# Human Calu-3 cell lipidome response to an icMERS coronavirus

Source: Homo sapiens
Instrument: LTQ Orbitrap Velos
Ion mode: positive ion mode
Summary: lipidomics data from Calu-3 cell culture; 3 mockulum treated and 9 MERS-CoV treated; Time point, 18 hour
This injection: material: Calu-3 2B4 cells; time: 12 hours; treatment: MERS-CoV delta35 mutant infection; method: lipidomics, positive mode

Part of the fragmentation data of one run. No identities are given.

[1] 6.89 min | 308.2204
95.085:2
99.080:2
109.101:2
137.096:2
140.143:14
163.112:2
165.091:3
175.112:4
179.107:3
189.128:2
193.123:6
207.138:4
224.979:2
245.191:6
246.222:2
252.090:2
263.201:4
270.723:2
273.185:11
290.211:34
291.195:33
308.220:100

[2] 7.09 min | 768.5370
213.173:10
349.036:10
361.356:14
374.343:11
393.181:100
470.298:9
487.348:12
488.523:8
495.513:11
579.543:8
591.554:9
627.689:20
664.582:9
670.651:24
681.138:7
683.229:10
708.311:17
710.831:22
746.766:12
750.589:66
751.582:72
752.339:9

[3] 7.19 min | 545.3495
170.159:48
253.147:15
255.115:13
295.279:17
353.332:19
369.368:18
376.323:79
413.365:13
425.472:12
427.289:11
429.367:49
451.465:16
457.390:17
469.175:12
471.394:29
485.485:100
487.352:40
515.471:11
517.606:11
527.314:70
528.363:21
533.442:11

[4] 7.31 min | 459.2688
108.005:5
131.000:7
132.103:7
140.143:26
173.210:6
238.870:5
291.078:15
309.206:36
310.207:10
347.141:55
375.261:7
403.204:100
429.871:5
448.815:6

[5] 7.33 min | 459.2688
253.083:3
287.068:3
309.276:20
310.266:8
319.296:4
339.121:4
360.195:4
373.169:6
376.389:3
377.349:9
383.296:3
385.238:5
399.254:10
401.187:10
403.230:100
415.011:3
423.314:3
427.318:3
429.296:5
440.508:5
441.350:30
442.126:11

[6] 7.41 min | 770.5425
363.302:21
376.138:30
394.321:69
395.288:34
466.250:21
483.148:14
487.409:18
531.348:38
585.614:16
599.609:21
621.172:14
650.109:18
670.587:23
673.718:14
689.251:19
699.452:19
710.599:20
727.027:24
744.077:15
752.769:26
753.492:100
761.150:15

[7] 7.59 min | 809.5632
207.924:5
432.321:19
433.326:27
434.228:100
485.276:4
498.146:6
624.759:7
666.945:5
691.835:6
708.716:5
711.684:4
712.770:9
723.736:4
724.949:14
746.943:6
748.076:7
749.369:5
777.988:7
779.404:4
783.129:5
791.816:20
792.510:12

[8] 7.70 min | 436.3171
193.087:2
199.081:2
204.250:2
209.179:9
211.219:2
265.209:2
279.125:2
295.230:3
324.216:3
334.271:3
335.271:2
351.296:2
376.282:28
377.305:80
378.343:31
390.407:3
391.327:3
392.219:4
400.262:6
406.262:2
418.289:40
419.253:100

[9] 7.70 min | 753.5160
376.260:58
377.263:100
378.266:53
407.191:2
542.842:2
603.609:2
629.661:2
714.123:2

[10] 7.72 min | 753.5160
376.262:58
377.275:100
378.248:60

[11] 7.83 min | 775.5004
398.276:60
399.291:100
400.275:62

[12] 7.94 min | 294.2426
156.090:1
168.118:2
170.088:7
179.190:1
182.143:2
209.137:8
210.132:9
224.251:1
241.216:2
259.231:10
275.188:4
276.247:21
277.229:100

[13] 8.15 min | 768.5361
334.378:3
345.243:1
361.288:5
375.346:2
376.256:62
377.029:2
393.364:100
408.945:1
465.361:9
495.428:2
531.386:2
547.516:3
612.199:6
653.304:2
727.174:6
733.643:3
750.872:12
751.638:44

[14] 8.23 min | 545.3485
152.086:8
170.117:57
274.029:7
297.277:9
351.295:11
369.248:9
376.410:100
377.440:13
399.369:10
413.482:14
429.298:13
460.310:9
461.135:10
469.416:9
473.719:10
485.442:53
502.144:11
510.654:8
513.328:9
527.375:36
528.469:20
533.928:10

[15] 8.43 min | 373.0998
123.152:5
140.066:8
175.146:5
271.154:5
272.199:6
283.222:9
284.275:6
290.290:6
292.292:6
297.294:9
299.132:7
301.289:5
310.295:10
313.168:13
317.173:10
327.219:11
335.251:12
341.289:6
354.408:11
355.258:78
356.128:100
357.201:19

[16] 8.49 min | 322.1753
221.106:6
227.168:5
237.120:5
238.141:34
239.031:6
248.174:22
249.171:5
250.187:5
262.101:8
263.236:9
264.134:8
266.251:5
268.219:5
276.235:13
277.250:5
286.277:6
287.289:6
292.242:10
294.221:8
303.237:23
304.186:100
305.161:45

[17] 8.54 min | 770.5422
199.057:27
251.147:16
394.383:20
397.154:28
438.113:30
510.530:16
582.218:21
585.724:21
672.649:18
685.425:55
692.934:17
694.483:32
695.176:27
702.097:16
709.286:24
710.596:24
712.595:65
717.715:16
735.679:38
752.432:100
753.473:65
761.339:23

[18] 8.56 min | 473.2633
97.076:33
199.145:7
214.052:7
216.851:8
335.401:7
343.025:9
361.167:8
374.244:100
388.260:9
414.442:7
461.197:8

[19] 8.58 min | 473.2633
329.067:6
341.246:8
352.263:5
357.307:13
371.244:7
374.288:100
376.377:9
383.345:10
388.103:12
399.266:13
413.263:36
415.334:10
416.376:8
417.317:29
427.221:8
429.310:14
430.129:6
437.381:6
441.408:10
455.188:75
456.286:71
464.835:10

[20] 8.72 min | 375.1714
209.178:2
263.154:4
292.170:1
293.198:18
302.207:9
319.130:100
357.317:1
358.291:16

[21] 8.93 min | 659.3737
376.348:2
409.317:2
419.362:2
427.252:2
429.338:2
431.390:4
432.245:8
447.097:3
469.460:2
487.418:51
488.328:100
519.336:3
547.460:8
564.767:2
585.498:3
587.241:2
599.568:4
601.318:6
603.549:3
629.412:2
641.668:7
642.454:3

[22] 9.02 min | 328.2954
98.985:13
105.034:37
106.036:12
109.101:10
111.904:8
149.060:44
150.063:28
163.100:9
166.952:8
177.091:13
179.104:77
180.109:56
205.086:67
206.089:100
226.888:13
239.159:9
240.167:17
251.170:10
310.152:58
323.907:9

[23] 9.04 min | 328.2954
104.992:5
149.065:10
170.161:8
179.041:7
180.170:5
202.205:4
205.036:27
206.150:39
207.151:7
230.255:4
240.179:18
241.255:4
251.085:13
252.063:9
252.993:17
255.231:7
256.248:12
274.130:5
292.272:20
293.281:7
310.261:92
311.228:100

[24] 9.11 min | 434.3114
98.984:9
136.098:4
145.187:5
147.117:8
148.119:6
164.921:9
173.016:4
210.107:6
244.998:32
249.161:5
318.241:4
321.029:12
350.245:14
376.260:100
377.092:14
378.099:6
415.823:4
416.288:24
434.315:34

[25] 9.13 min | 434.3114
292.171:6
307.249:6
316.340:5
321.171:6
322.251:12
323.014:17
324.999:6
333.304:4
349.272:4
350.379:6
374.319:13
376.289:77
377.380:7
378.308:20
389.336:12
391.315:6
398.721:5
399.397:6
402.383:7
415.736:14
416.366:100
417.356:28

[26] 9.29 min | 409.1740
140.156:6
255.240:7
279.198:7
293.269:8
308.253:9
309.296:6
321.383:7
327.289:16
335.340:6
336.247:15
349.322:25
351.317:10
352.214:6
353.234:7
363.277:11
374.365:9
377.355:7
390.422:21
391.367:83
392.327:84
393.303:17
394.338:100

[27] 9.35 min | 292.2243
138.138:1
149.096:4
156.034:6
159.135:3
163.139:2
166.100:6
170.133:5
173.155:2
180.191:2
191.129:2
194.183:3
208.179:2
210.167:2
220.266:2
229.179:2
236.232:3
239.171:6
247.265:2
257.173:23
273.176:3
274.211:35
275.199:100

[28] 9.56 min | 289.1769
88.076:8
106.049:23
107.138:4
148.968:15
151.142:3
161.024:4
167.066:6
175.128:3
177.162:3
189.044:3
203.141:3
205.150:8
219.120:3
227.176:9
231.237:9
233.245:6
243.235:18
245.236:6
247.180:5
261.263:13
271.169:100
272.204:11

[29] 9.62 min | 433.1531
147.108:2
159.067:3
204.978:2
215.105:11
223.075:10
226.961:3
245.035:15
271.194:3
279.052:35
280.027:2
321.011:42
322.907:2
335.153:15
373.282:2
375.328:4
376.317:5
377.113:100
378.106:5
387.341:3
388.243:9
415.320:10
416.315:8

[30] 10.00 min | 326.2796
104.955:28
205.062:19
206.164:15
207.115:12
226.174:8
231.125:6
249.084:84
250.994:26
253.133:10
265.290:7
266.023:10
266.993:6
268.075:7
270.111:6
280.240:14
281.066:7
284.213:7
290.327:8
291.275:9
294.222:13
308.308:100
309.258:57

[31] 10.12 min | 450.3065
335.318:1
376.395:2
377.363:1
390.311:6
392.304:100
393.323:4
394.185:10
404.403:2
405.349:2
409.148:2
415.469:2
431.439:3
432.465:9
433.413:5

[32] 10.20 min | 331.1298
83.001:7
101.051:4
148.961:5
174.949:74
181.016:6
209.161:2
226.991:10
231.016:48
247.060:2
253.023:4
255.113:2
257.244:2
270.273:5
271.152:9
275.030:100
285.177:3
295.293:3
299.045:2
301.143:3
312.355:2
313.199:22
314.255:2

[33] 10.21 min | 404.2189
107.894:36
233.116:94
318.202:71
320.163:80
320.196:78
349.058:100
375.835:35
386.274:83
387.255:35

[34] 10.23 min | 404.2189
233.113:14
284.145:7
303.206:10
306.030:7
318.271:15
319.161:8
320.228:24
331.186:12
332.236:28
341.338:15
344.253:11
345.117:8
346.271:8
348.267:10
349.187:18
359.313:9
360.203:8
369.298:17
376.332:24
385.259:9
386.303:100
387.292:43

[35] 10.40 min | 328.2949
105.033:28
106.037:10
149.060:7
150.063:5
154.073:3
171.046:5
172.048:3
177.055:10
177.091:3
178.058:12
178.095:5
205.086:52
206.089:73
226.886:4
234.039:5
249.090:5
250.094:13
282.120:14
292.225:4
298.217:84
310.152:100
310.217:37

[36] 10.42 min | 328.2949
104.987:5
106.086:2
205.153:23
206.106:33
224.181:1
238.195:1
250.189:2
251.099:3
252.133:1
253.082:4
255.274:2
256.272:6
268.216:2
282.246:1
286.264:3
292.248:10
293.355:2
298.231:12
299.180:2
300.184:1
310.208:100
311.272:10

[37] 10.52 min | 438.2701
190.164:4
210.186:15
211.191:9
227.212:8
228.213:5
239.757:3
240.258:4
270.856:3
278.724:4
308.198:25
309.200:64
311.909:4
318.245:6
337.230:6
374.247:6
375.248:47
392.257:9
393.258:100
410.273:7
438.272:20

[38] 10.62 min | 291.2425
109.036:8
123.022:10
149.036:16
151.073:14
163.140:6
169.132:19
175.035:5
181.001:7
190.126:13
207.152:26
217.151:11
219.183:6
229.021:6
231.182:10
233.077:12
235.208:13
245.224:15
255.207:10
263.080:14
263.727:7
273.173:100
274.197:31

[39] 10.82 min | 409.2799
187.178:14
195.170:4
251.152:5
255.282:8
287.230:11
293.243:6
311.328:9
321.340:10
335.333:4
349.282:17
350.248:4
351.282:10
352.271:10
353.254:4
363.246:21
367.180:4
373.391:17
374.414:11
377.250:7
381.421:9
391.295:100
392.418:30

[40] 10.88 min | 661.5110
474.426:19
522.406:100
549.446:6
587.503:5
643.539:64
644.347:1

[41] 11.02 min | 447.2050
85.092:1
99.067:1
141.067:2
165.017:1
289.168:2
297.069:4
300.309:1
307.206:2
335.087:3
353.230:64
354.143:2
391.177:100
392.179:2
429.363:4
430.356:2
431.132:2

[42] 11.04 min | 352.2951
147.072:5
164.955:8
200.059:5
210.084:10
218.129:5
231.084:7
236.239:7
251.002:7
254.172:5
270.291:12
289.959:6
292.208:6
294.241:30
295.152:7
306.029:12
307.338:11
310.239:7
316.326:35
320.266:5
324.148:8
334.231:100
335.345:73

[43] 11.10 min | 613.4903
318.336:100
357.205:10
358.116:9
481.469:5
509.483:6
522.301:6
539.521:6
553.624:17
555.586:10
557.204:5
569.318:6
575.212:5
577.593:6
578.492:6
581.576:5
594.054:8
595.407:22
596.368:23
597.434:7
598.648:14
599.588:5
604.752:15

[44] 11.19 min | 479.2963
259.152:8
279.069:9
318.333:13
343.990:7
367.321:53
378.317:8
379.208:11
391.426:11
392.331:49
405.289:8
419.337:34
420.358:9
421.468:26
423.360:14
433.270:8
443.362:15
460.806:27
461.453:100
462.501:23
467.803:15
470.030:11
471.109:11

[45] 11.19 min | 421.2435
155.011:1
235.119:2
236.127:2
253.130:1
291.194:28
320.184:2
321.144:2
337.185:1
375.252:11
376.259:100

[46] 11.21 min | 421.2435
235.152:2
319.189:100
320.129:4
337.144:20
361.221:2
363.298:1
375.293:8
376.296:37
403.317:5
404.406:2

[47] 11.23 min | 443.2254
233.200:62
298.170:13
299.249:10
316.286:7
323.347:11
325.307:14
355.285:10
359.091:11
380.354:7
383.324:17
385.227:21
387.151:21
395.455:9
396.872:25
398.428:10
401.149:8
407.408:10
410.265:8
411.417:13
415.238:8
425.234:100
426.319:30

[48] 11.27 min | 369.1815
100.101:10
195.215:4
227.125:4
237.251:5
247.050:8
255.263:4
270.317:28
279.221:4
281.276:10
295.281:8
297.215:4
309.251:22
311.252:11
313.115:100
323.322:7
327.120:10
334.324:6
337.340:10
340.348:5
341.280:5
351.290:72
352.325:13

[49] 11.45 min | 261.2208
95.082:2
107.023:2
113.057:2
121.031:6
130.993:3
133.022:3
135.034:11
145.047:4
147.142:6
149.059:14
153.034:4
159.015:5
161.054:7
163.057:18
173.085:8
175.072:4
177.093:9
187.089:6
201.198:3
215.234:3
233.147:7
243.196:100

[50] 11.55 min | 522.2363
227.115:5
307.223:3
337.391:5
375.254:3
377.396:3
409.479:4
410.238:3
423.445:4
425.521:5
440.276:3
446.384:4
448.519:5
449.178:100
462.268:11
464.492:4
466.175:14
476.439:3
486.548:4
503.688:16
504.537:55
505.333:33
513.404:5

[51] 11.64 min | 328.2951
95.085:5
98.984:4
105.034:6
175.837:4
207.118:4
226.885:4
238.152:6
292.225:100
297.171:4
310.276:5
310.312:5
311.239:12
326.206:11

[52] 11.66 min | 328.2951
137.097:4
197.072:5
198.204:4
206.054:8
207.148:10
208.169:12
209.071:24
232.118:5
244.280:4
251.136:12
252.046:4
253.119:15
254.206:4
256.260:9
268.268:6
282.242:5
283.220:6
286.261:9
292.234:98
293.263:10
310.247:100
311.234:49

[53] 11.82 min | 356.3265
103.075:31
118.134:22
149.060:50
150.062:33
177.091:26
286.011:39
318.241:100
338.306:25
353.859:24

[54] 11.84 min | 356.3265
148.952:9
189.189:8
198.982:7
216.058:7
218.074:8
224.285:6
227.753:6
233.096:12
234.092:17
255.183:15
256.112:8
268.939:10
296.260:20
300.174:19
310.363:9
311.177:12
313.144:9
314.070:8
318.327:29
328.187:10
338.325:100
339.303:28

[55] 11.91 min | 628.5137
140.051:6
377.312:3
403.261:2
474.445:5
489.449:25
490.435:4
515.515:5
516.487:100
517.451:12
610.640:1
611.557:2

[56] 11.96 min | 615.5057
311.262:7
318.358:43
320.357:100
476.302:12
477.384:7
501.524:7
502.544:15
503.517:17
504.567:10
515.391:7
530.986:9
542.641:8
553.179:7
556.443:9
557.407:16
571.424:15
572.434:7
579.374:10
580.427:6
597.407:39
598.472:34
599.649:45

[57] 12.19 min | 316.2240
149.084:3
155.916:1
175.976:2
193.095:1
206.008:1
227.139:1
232.155:2
242.153:1
246.224:2
256.259:3
257.171:1
258.144:1
260.092:1
271.294:8
274.314:3
278.350:2
280.154:3
288.281:2
289.099:2
298.173:22
299.251:16
316.223:100

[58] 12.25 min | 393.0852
141.070:1
151.016:2
163.016:5
170.142:1
175.016:2
207.113:1
227.047:1
239.047:5
260.993:1
290.183:1
306.181:1
307.185:4
308.197:21
309.201:4
337.024:80
374.244:9
375.248:2
393.087:100

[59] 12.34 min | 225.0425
83.101:4
95.052:4
105.021:8
109.118:9
111.130:4
123.080:22
125.089:3
127.126:4
137.024:7
141.037:5
147.138:3
149.120:3
151.125:7
165.200:13
169.140:6
179.129:20
189.142:31
190.159:27
207.154:100
208.181:54
209.029:49
211.009:10

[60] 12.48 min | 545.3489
239.099:20
263.182:13
301.249:9
374.225:13
385.448:11
423.323:10
443.438:9
444.932:15
446.271:10
447.332:17
451.461:9
460.232:18
469.449:10
485.167:43
487.441:11
489.309:9
500.740:20
509.296:10
510.407:11
526.735:13
527.381:100
528.326:54
